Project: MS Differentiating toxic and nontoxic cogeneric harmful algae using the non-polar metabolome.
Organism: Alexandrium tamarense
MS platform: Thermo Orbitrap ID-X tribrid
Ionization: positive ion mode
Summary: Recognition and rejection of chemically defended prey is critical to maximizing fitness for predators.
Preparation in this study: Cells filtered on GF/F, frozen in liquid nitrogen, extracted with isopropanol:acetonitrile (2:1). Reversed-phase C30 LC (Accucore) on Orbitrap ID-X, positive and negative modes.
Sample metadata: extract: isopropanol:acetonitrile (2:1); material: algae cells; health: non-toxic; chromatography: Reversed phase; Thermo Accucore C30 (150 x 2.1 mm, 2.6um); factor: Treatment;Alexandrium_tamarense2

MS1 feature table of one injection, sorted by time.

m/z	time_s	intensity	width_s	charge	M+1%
982.750	430	1.2e6	4	1	62
976.739	430	1.1e6	4	1	81
1006.843	430	9.8e5	4	1	73
1519.169	430	9.7e5	3	1	107
1729.334	430	9.2e5	2	1	106
754.692	430	8.5e5	4	1	42
942.812	430	8.5e5	12	-	-
1113.878	430	6.3e5	3	1	84
891.647	430	3.8e6	4	1	52
933.774	430	3.2e6	4	1	31
798.661	430	2.7e6	4	1	63
865.632	430	2.6e6	4	1	64
918.755	430	7.7e5	4	-	-
1705.331	430	6.5e5	2	1	105
882.755	430	6.1e5	7	1	72
718.635	431	4.1e6	4	1	51
848.677	431	3.0e6	4	1	67
928.760	431	1.9e6	6	1	66
746.609	431	9.5e5	3	1	51
942.755	431	7.4e5	5	-	-
920.734	431	6.9e5	4	1	70
986.781	431	6.8e5	5	1	62
945.610	431	6.4e5	4	-	-
862.749	431	3.8e6	3	1	64
954.776	431	2.0e6	6	1	80
976.760	431	1.3e6	4	1	68
1601.998	431	1.0e6	3	1	99
962.781	431	1.0e6	6	-	-
1456.106	431	9.3e5	3	1	106
764.655	431	7.8e5	4	1	76
680.561	431	7.4e5	3	1	38
894.723	431	7.3e5	4	-	-
946.613	431	6.6e5	4	-	-
932.827	431	6.5e5	4	-	-
888.765	432	3.8e6	4	1	75
787.664	432	1.6e6	6	-	-
998.817	432	1.3e6	2	1	75
782.666	432	8.8e5	5	1	48
867.706	432	8.6e5	4	-	-
868.709	432	7.9e5	4	-	-
861.589	432	6.8e5	3	1	75
893.721	432	6.4e5	9	-	-
838.750	432	2.1e6	3	1	46
992.770	432	1.7e6	3	1	70
919.679	432	1.1e6	4	-	-
863.674	432	8.7e5	2	-	-
1048.833	433	4.5e6	3	1	81
969.694	433	4.5e6	3	1	67
984.802	433	2.7e6	4	1	70
1962.462	433	8.9e5	3	1	63
1012.797	433	7.9e5	8	1	71
338.342	433	6.7e5	14	-	-
1098.848	433	4.5e6	3	1	86
1019.710	433	4.2e6	4	1	87
912.765	433	3.8e6	18	1	65
992.849	433	3.3e6	4	1	63
1042.786	433	2.3e6	3	1	69
865.689	433	2.1e6	5	1	59
1419.138	433	1.9e6	4	1	85
1445.153	433	1.7e6	4	1	88
1229.346	433	1.5e6	3	1	93
1002.755	433	8.2e5	3	1	77
906.776	433	7.4e5	7	-	-
868.760	433	7.1e5	3	1	43
982.843	433	6.5e5	2	-	-
1110.867	433	6.3e5	3	-	-
926.723	434	2.3e6	3	1	65
1006.865	434	1.8e6	3	1	93
866.723	434	1.7e6	2	1	81
392.288	434	1.5e6	20	-	-
1835.411	434	1.1e6	2	1	83
922.786	435	5.3e6	4	1	71
843.647	435	3.0e6	4	1	49
800.716	435	2.0e6	4	1	58
894.754	435	9.0e5	4	1	54
279.159	435	8.0e5	7	-	-
786.701	435	3.4e6	4	1	43
1709.364	435	1.2e6	3	1	102
1683.350	435	7.3e5	2	1	122
896.734	435	7.1e5	3	1	58
760.622	435	7.0e5	4	-	-
850.692	436	4.1e6	4	1	56
913.620	436	3.4e6	4	1	62
1733.366	436	1.4e6	2	1	111
1759.381	436	1.3e6	3	1	141
943.631	436	7.6e5	3	1	58
1764.336	436	6.9e5	3	1	70
1708.353	436	6.3e5	2	-	-
782.702	436	6.3e5	3	-	-
867.648	436	3.5e6	4	1	56
916.739	436	3.2e6	3	1	79
906.812	436	2.2e6	4	1	62
900.708	436	1.8e6	7	1	73
774.661	436	1.8e6	6	1	46
730.614	436	1.3e6	4	1	60
943.736	436	1.0e6	4	1	84
744.651	436	9.3e5	4	1	38
1738.321	436	7.7e5	3	-	-
882.719	436	7.2e5	3	1	63
842.704	436	6.3e5	4	-	-
876.708	437	3.0e6	4	-	-
930.812	437	1.7e6	8	1	59
1076.865	437	1.3e6	2	1	80
921.529	437	1.1e6	3	1	55
920.828	437	1.0e6	4	1	80
944.828	437	9.8e5	3	1	76
970.843	437	9.1e5	5	1	69
946.749	437	7.9e5	4	1	39
695.577	437	7.7e5	3	1	50
869.722	437	7.0e5	10	1	63
912.708	437	2.3e6	3	-	-
856.739	437	1.7e6	3	1	55
891.705	437	1.5e6	6	1	76
369.352	437	1.1e6	5	1	34
1812.416	437	1.0e6	3	1	57
919.758	437	7.8e5	6	-	-
1146.943	437	6.9e5	3	-	-
1085.855	437	6.7e5	6	-	-
1024.833	438	4.6e6	4	1	74
1096.852	438	4.4e6	4	1	60
995.710	438	3.9e6	3	1	61
956.828	438	2.3e6	5	1	55
968.770	438	1.9e6	4	1	56
1018.786	438	1.3e6	3	1	90
832.739	438	1.2e6	3	1	43
882.755	438	1.0e6	4	1	62
1147.945	438	9.4e5	3	-	-
896.770	438	8.8e5	4	-	-
870.755	438	8.6e5	6	1	79
880.760	438	7.7e5	8	1	67
817.690	438	7.2e5	4	-	-
1434.157	438	6.3e5	3	-	-
1913.460	438	6.2e5	3	1	81
1074.849	438	4.3e6	3	1	70
945.694	438	2.8e6	4	1	66
864.765	438	1.3e6	7	1	61
812.734	438	1.2e6	5	1	45
698.630	438	9.0e5	4	1	35
838.729	439	5.3e6	3	1	59
754.635	439	4.0e6	3	1	55
737.608	439	2.7e6	4	1	63
962.781	439	1.2e6	4	1	65
952.739	439	1.0e6	4	-	-
1110.849	439	9.8e5	3	1	73
1124.864	439	7.1e5	3	1	86
1045.726	439	6.3e5	3	1	79
1402.968	439	5.4e6	3	1	80
784.703	439	1.3e6	4	1	34
720.650	439	1.1e6	4	1	51
1303.364	439	1.0e6	3	1	107
895.678	439	9.3e5	5	-	-
1006.843	439	8.5e5	9	1	79
980.828	439	7.6e5	7	-	-
784.718	440	1.5e6	3	1	74
889.769	440	1.3e6	17	-	-
843.705	440	1.2e6	5	1	49
953.742	440	1.0e6	4	-	-
810.719	440	8.0e5	7	-	-
908.826	440	6.1e5	7	-	-
838.750	441	2.5e6	4	1	65
893.743	441	1.1e6	4	-	-
871.823	441	9.4e5	3	1	76
885.839	441	8.3e5	3	1	53
998.817	441	5.1e6	4	1	80
869.663	441	3.5e6	5	1	66
800.677	441	1.4e6	6	1	69
1327.063	441	1.1e6	4	1	83
1505.153	441	8.4e5	4	1	132
1012.796	441	7.3e5	4	-	-
958.843	441	6.1e5	10	1	69
877.711	442	2.0e6	4	1	34
1761.397	442	8.6e5	3	1	106
1084.852	442	8.4e5	8	-	-
1787.410	442	7.2e5	3	-	-
972.765	442	7.4e5	3	1	91
750.661	442	6.6e5	4	1	59
1447.169	443	4.8e6	4	1	94
942.755	443	2.1e6	3	-	-
1421.153	443	1.6e6	4	1	79
1066.786	443	1.4e6	4	1	71
775.621	443	8.2e5	4	1	38
798.676	443	6.9e5	6	-	-
906.776	443	6.7e5	4	1	76
872.771	443	3.5e6	4	1	63
793.632	443	3.0e6	3	1	44
1473.185	443	2.9e6	4	1	103
816.708	443	1.5e6	3	1	77
908.792	443	1.3e6	4	1	78
882.776	443	1.0e6	4	1	75
799.680	443	8.0e5	3	-	-
711.571	443	6.6e5	5	-	-
971.710	444	1.3e6	3	1	63
846.718	444	7.9e5	3	1	66
748.661	444	6.1e5	6	-	-
993.774	444	5.1e6	3	-	-
1042.786	444	4.3e6	4	1	76
1036.833	444	2.0e6	4	1	84
978.755	444	2.0e6	4	1	68
1050.849	444	1.5e6	4	1	98
1518.078	444	7.4e5	4	1	65
918.755	445	3.7e6	3	1	76
845.663	445	3.4e6	4	1	58
868.739	445	2.3e6	5	1	64
888.766	445	2.1e6	12	-	-
1713.397	445	1.3e6	4	1	140
868.721	445	1.2e6	3	-	-
1405.122	446	2.1e6	4	1	80
810.734	446	1.4e6	4	1	66
896.770	446	1.1e6	6	1	67
1768.367	446	9.8e5	4	1	96
897.838	446	8.4e5	5	1	66
1468.061	446	6.5e5	3	1	88
776.677	446	2.8e6	4	1	52
1763.411	446	2.2e6	4	1	125
1431.138	446	2.0e6	4	1	88
939.785	446	1.8e6	6	-	-
946.786	446	1.4e6	5	1	75
782.724	446	1.4e6	4	1	36
1737.396	446	1.1e6	4	1	154
932.771	446	7.0e5	4	1	68
846.755	446	6.4e5	4	1	78
1024.833	447	5.3e6	4	1	78
852.708	447	3.6e6	6	1	68
173.448	447	1.2e6	6	-	-
670.635	447	7.4e5	4	-	-
948.765	447	6.3e5	4	1	74
1742.352	447	6.1e5	4	-	-
712.645	447	4.2e6	4	1	48
1813.428	447	1.7e6	4	1	129
1787.413	447	1.4e6	4	1	123
1864.447	447	9.5e5	3	1	60
1494.077	447	8.6e5	3	1	96
982.843	447	8.5e5	3	-	-
1487.200	447	8.4e5	4	1	85
1819.387	447	7.7e5	3	1	61
956.791	447	7.4e5	5	-	-
1377.383	447	7.1e5	4	1	95
826.692	448	4.7e6	4	1	52
945.694	448	3.3e6	5	1	63
972.801	448	2.2e6	4	1	77
988.824	448	1.5e6	3	-	-
969.774	448	1.3e6	3	-	-
996.801	448	8.0e5	4	1	75
1038.840	448	6.3e5	8	-	-
928.739	448	3.9e6	5	1	59
1018.786	448	3.7e6	3	1	90
866.781	448	2.8e6	3	1	72
958.786	448	2.3e6	4	1	87
892.796	448	2.2e6	4	1	47
1461.184	448	9.0e5	4	1	89
893.663	448	8.2e5	4	-	-
950.760	448	8.0e5	3	1	79
836.713	449	8.4e5	4	1	81
1409.939	449	7.6e5	4	1	95
884.771	449	4.4e6	3	1	71
1068.802	449	4.0e6	3	1	86
898.786	449	2.8e6	3	1	67
1544.093	449	2.7e6	4	1	97
1431.000	449	1.9e6	3	1	83
808.739	449	1.2e6	4	1	54
810.698	449	1.2e6	4	1	61
970.786	449	1.2e6	3	-	-
964.796	449	8.8e5	7	-	-
806.703	449	6.8e5	3	-	-
822.755	449	6.5e5	4	1	75
786.734	450	4.3e6	3	1	62
873.839	450	3.3e6	3	1	48
1062.849	450	2.6e6	3	1	93
940.797	450	2.4e6	4	1	61
887.854	450	2.3e6	3	1	50
950.802	450	2.1e6	4	1	62
819.648	450	1.6e6	3	1	63
1020.880	450	1.6e6	3	1	79
1076.864	450	1.5e6	4	1	81
792.687	450	1.3e6	4	1	49
834.755	450	9.0e5	3	-	-
1106.838	450	8.3e5	5	1	76
843.727	450	8.1e5	3	-	-
1020.802	450	7.5e5	2	1	74
1034.896	450	7.4e5	3	1	62
842.724	450	7.2e5	3	-	-
1394.126	450	6.6e5	2	-	-
735.591	450	6.5e5	3	-	-
493.408	450	6.2e5	14	-	-
764.677	451	3.6e6	4	1	53
997.726	451	1.6e6	3	1	86
1591.175	451	1.3e6	6	1	107
734.588	451	7.9e5	4	-	-
937.870	452	4.4e6	4	1	72
895.758	452	1.5e6	4	-	-
1419.138	452	7.5e5	4	1	91
976.833	452	3.3e6	4	1	71
897.694	452	2.1e6	4	1	58
920.770	452	1.2e6	3	-	-
922.786	452	9.9e5	5	1	81
840.764	452	6.4e5	3	-	-
878.723	453	3.9e6	5	1	53
1444.062	453	3.2e6	4	1	80
1026.849	453	3.2e6	6	1	88
1765.429	453	1.8e6	4	1	166
1791.443	453	1.8e6	3	1	122
960.859	453	1.2e6	5	1	55
972.802	453	8.5e5	6	-	-
974.874	453	8.3e5	4	1	71
1770.383	453	8.0e5	3	1	156
864.765	453	5.2e6	6	1	59
945.764	453	4.2e6	7	-	-
1013.836	453	4.2e6	7	1	38
890.781	453	4.2e6	4	1	61
1815.443	453	1.5e6	3	1	137
1841.459	453	1.0e6	3	1	129
1228.969	453	8.2e5	4	1	89
914.782	453	6.4e5	3	1	54
1470.077	454	2.8e6	4	1	84
1689.397	454	2.4e6	4	1	122
848.734	454	1.7e6	3	1	59
934.844	454	1.5e6	4	1	72
970.786	454	1.4e6	4	-	-
1715.412	454	1.3e6	8	1	120
980.770	454	1.2e6	4	1	69
1639.380	454	1.1e6	4	1	103
1044.801	454	1.1e6	5	1	100
948.859	454	1.1e6	4	1	43
1538.184	454	8.4e5	3	1	79
937.668	454	6.2e5	3	-	-
818.724	454	3.6e6	4	1	44
846.755	454	1.4e6	4	1	63
1739.413	454	1.3e6	3	1	97
1694.352	454	7.1e5	4	1	136
900.798	454	6.3e5	4	-	-
884.770	455	3.5e6	4	1	65
904.739	455	2.4e6	6	1	89
1563.350	455	1.8e6	3	1	114
839.753	455	8.2e5	6	-	-
930.776	455	8.1e5	4	-	-
1451.401	455	6.4e5	4	1	138
1094.817	455	5.3e6	4	1	78
1613.366	455	2.3e6	3	1	110
1663.382	455	1.5e6	3	1	101
898.750	455	1.4e6	4	1	64
1475.200	455	1.1e6	3	1	61
1618.321	455	9.5e5	3	1	146
737.623	455	9.0e5	3	-	-
1568.306	455	8.7e5	3	1	109
897.774	455	8.0e5	3	-	-
1645.341	455	7.6e5	4	-	-
1502.219	455	6.6e5	5	-	-
868.739	456	2.8e6	2	1	54
802.692	456	2.5e6	4	1	44
954.755	456	1.9e6	6	1	68
828.708	456	1.9e6	10	1	48
899.789	456	1.6e6	5	-	-
812.734	456	1.2e6	7	1	58
1587.350	456	1.1e6	2	1	78
772.661	456	7.4e5	4	-	-
495.441	456	6.1e5	4	-	-
1407.137	457	2.0e6	4	1	91
726.661	457	2.0e6	4	1	42
866.781	457	1.4e6	5	1	83
819.648	457	1.2e6	4	1	66
871.737	457	9.7e5	5	-	-
938.781	457	7.9e5	6	-	-
995.788	457	1.4e6	3	-	-
752.677	457	1.1e6	5	1	71
1459.169	458	3.2e6	4	1	96
823.823	458	3.2e6	4	-	-
900.744	458	2.4e6	3	1	64
1520.093	458	1.3e6	4	1	99
736.718	458	4.2e6	4	1	60
920.771	458	2.4e6	4	1	49
837.839	458	2.0e6	4	1	53
1489.216	459	3.4e6	4	1	100
1515.231	459	2.6e6	4	1	99
1767.443	459	2.4e6	3	1	100
1817.460	459	2.0e6	3	1	136
1843.474	459	1.9e6	3	1	84
1820.470	459	1.2e6	3	-	-
1893.491	459	1.1e6	3	1	118
1742.432	459	1.1e6	6	-	-
1772.398	459	7.8e5	4	1	86
1822.415	459	7.6e5	3	1	95
1547.200	459	6.4e5	3	1	120
1052.864	459	3.8e6	3	1	75
824.826	459	1.6e6	4	-	-
1132.854	459	1.3e6	7	-	-
1455.032	459	1.2e6	4	1	88
1867.475	459	1.2e6	3	1	118
996.802	459	1.1e6	4	1	100
999.821	459	6.6e5	3	-	-
1433.066	459	6.2e5	3	-	-
1070.817	460	3.4e6	4	1	86
973.726	460	2.6e6	4	1	65
1496.093	460	2.1e6	4	1	114
1458.077	460	1.6e6	5	1	129
948.801	460	1.1e6	5	1	75
1121.836	460	1.4e6	3	1	36
772.649	460	1.3e6	4	1	64
1484.093	460	1.1e6	3	1	96
930.755	460	9.8e5	4	1	70
1020.802	460	8.3e5	5	1	101
